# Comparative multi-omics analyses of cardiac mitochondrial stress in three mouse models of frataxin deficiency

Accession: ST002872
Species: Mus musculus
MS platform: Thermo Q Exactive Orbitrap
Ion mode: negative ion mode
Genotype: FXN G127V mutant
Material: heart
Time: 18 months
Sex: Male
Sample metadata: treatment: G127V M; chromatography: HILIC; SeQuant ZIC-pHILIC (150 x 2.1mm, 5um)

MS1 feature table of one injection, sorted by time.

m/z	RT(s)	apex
496.863	755	3.8e4
184.986	755	3.1e4
448.911	755	2.6e4
194.954	757	1.1e5
444.032	757	5.4e4
176.035	757	5.2e4
194.873	757	5.1e4
254.959	757	4.8e4
542.993	757	4.3e4
180.030	757	3.8e4
149.034	757	2.7e4
404.053	757	2.6e4
353.052	757	2.3e4
129.022	757	1.5e4
134.943	758	1.1e5
326.110	758	9.4e4
684.830	758	9.4e4
245.006	758	5.9e4
392.904	758	3.6e4
880.783	758	2.6e4
121.004	758	2.1e4
178.940	759	1.2e5
158.925	759	1.1e5
782.807	759	6.0e4
420.021	759	5.8e4
436.827	759	3.5e4
273.038	759	2.6e4
117.327	759	2.3e4
116.712	759	2.0e4
73.233	759	1.1e4
117.026	760	9.5e4
608.836	760	8.0e4
398.886	760	7.5e4
96.974	760	7.3e4
706.812	760	6.8e4
534.803	760	4.5e4
96.975	760	3.8e4
121.040	760	3.3e4
141.056	760	3.3e4
190.966	760	3.2e4
162.077	760	2.4e4
128.018	760	2.3e4
118.030	760	2.1e4
96.979	760	1.7e4
526.823	762	4.2e4
338.988	762	4.1e4
804.787	762	4.0e4
117.194	762	3.5e4
117.001	762	2.8e4
96.839	762	2.1e4
791.319	762	2.1e4
330.879	762	2.1e4
97.101	762	1.9e4
154.014	763	7.3e4
138.031	763	5.0e4
902.763	763	3.4e4
159.965	763	3.0e4
172.098	763	2.2e4
130.014	763	2.2e4
302.968	763	2.1e4
208.061	763	2.0e4
106.041	763	1.8e4
241.012	763	1.6e4
141.019	764	4.9e4
117.039	764	4.1e4
154.026	764	3.8e4
89.007	764	3.3e4
128.030	764	3.0e4
650.929	764	2.2e4
204.991	764	1.4e4
296.894	765	2.8e4
261.038	767	1.0e5
552.953	767	6.2e4
359.015	767	4.8e4
728.794	767	3.3e4
576.898	767	2.7e4
308.057	767	2.5e4
632.781	767	2.0e4
826.769	767	1.9e4
98.036	767	1.7e4
241.217	767	1.6e4
630.818	768	7.6e4
478.921	768	4.7e4
89.002	768	1.7e4
144.981	768	1.5e4
519.052	769	7.2e4
289.115	769	5.2e4
96.995	769	2.6e4
177.047	769	2.1e4
119.039	769	2.0e4
136.991	769	1.8e4
216.087	769	1.8e4
152.071	769	1.5e4
574.935	771	7.9e4
137.940	771	5.8e4
253.093	771	1.9e4
153.067	771	1.8e4
105.038	771	1.6e4
250.145	771	1.5e4
792.869	771	1.5e4
170.997	772	3.6e4
160.025	772	2.5e4
97.029	772	2.0e4
222.008	772	1.9e4
221.984	772	1.8e4
118.005	772	1.7e4
191.035	772	1.6e4
150.001	773	3.9e4
672.912	773	3.2e4
194.900	773	2.9e4
182.009	773	2.0e4
431.035	773	1.9e4
198.893	773	1.9e4
148.015	773	1.8e4
122.976	773	1.7e4
109.008	773	1.3e4
137.967	773	1.3e4
476.958	775	1.0e5
532.842	775	8.5e4
378.981	775	5.5e4
412.870	775	4.8e4
629.134	775	4.5e4
178.884	775	3.9e4
164.994	775	1.9e4
155.010	775	1.7e4
122.036	775	1.7e4
197.895	776	7.0e4
414.858	776	3.5e4
694.893	776	2.7e4
596.917	776	2.2e4
185.118	776	2.0e4
304.991	776	1.9e4
140.072	776	1.4e4
197.057	776	1.4e4
170.082	776	1.2e4
289.033	777	7.6e4
240.018	777	3.6e4
250.003	777	2.8e4
204.999	777	2.1e4
646.783	777	1.6e4
387.010	778	3.6e4
238.981	778	2.9e4
177.048	778	2.4e4
98.036	778	1.9e4
110.044	778	1.4e4
254.913	780	1.2e5
137.986	780	5.6e4
150.000	780	2.9e4
198.959	780	2.5e4
171.030	780	1.9e4
114.030	780	1.6e4
135.056	780	1.6e4
136.891	780	1.3e4
145.014	781	1.3e5
210.008	781	3.7e4
89.021	781	3.7e4
314.019	781	3.6e4
110.001	781	1.2e4
336.887	782	1.0e5
425.080	782	3.4e4
450.828	782	2.3e4
428.846	782	2.3e4
236.902	782	2.0e4
314.894	782	1.7e4
241.059	782	1.6e4
205.025	782	1.2e4
434.864	784	9.6e4
154.928	784	2.8e4
330.870	784	2.4e4
454.838	784	1.5e4
198.918	785	9.2e4
298.931	785	5.1e4
652.800	785	2.8e4
456.846	785	2.7e4
434.851	785	2.6e4
750.775	785	2.1e4
534.819	785	1.6e4
133.005	786	4.5e4
436.840	786	2.1e4
125.047	786	1.9e4
169.025	786	1.8e4
181.947	786	1.6e4
239.140	786	1.5e4
243.062	786	1.3e4
260.976	788	3.8e4
342.557	788	3.3e4
276.936	788	2.8e4
157.062	788	2.0e4
140.072	788	1.8e4
117.024	788	1.8e4
166.054	788	1.4e4
238.976	789	3.6e4
686.122	789	3.4e4
159.102	789	2.5e4
227.202	789	2.1e4
266.968	789	2.0e4
188.056	789	1.9e4
113.027	789	1.6e4
350.950	790	9.4e4
372.932	790	6.3e4
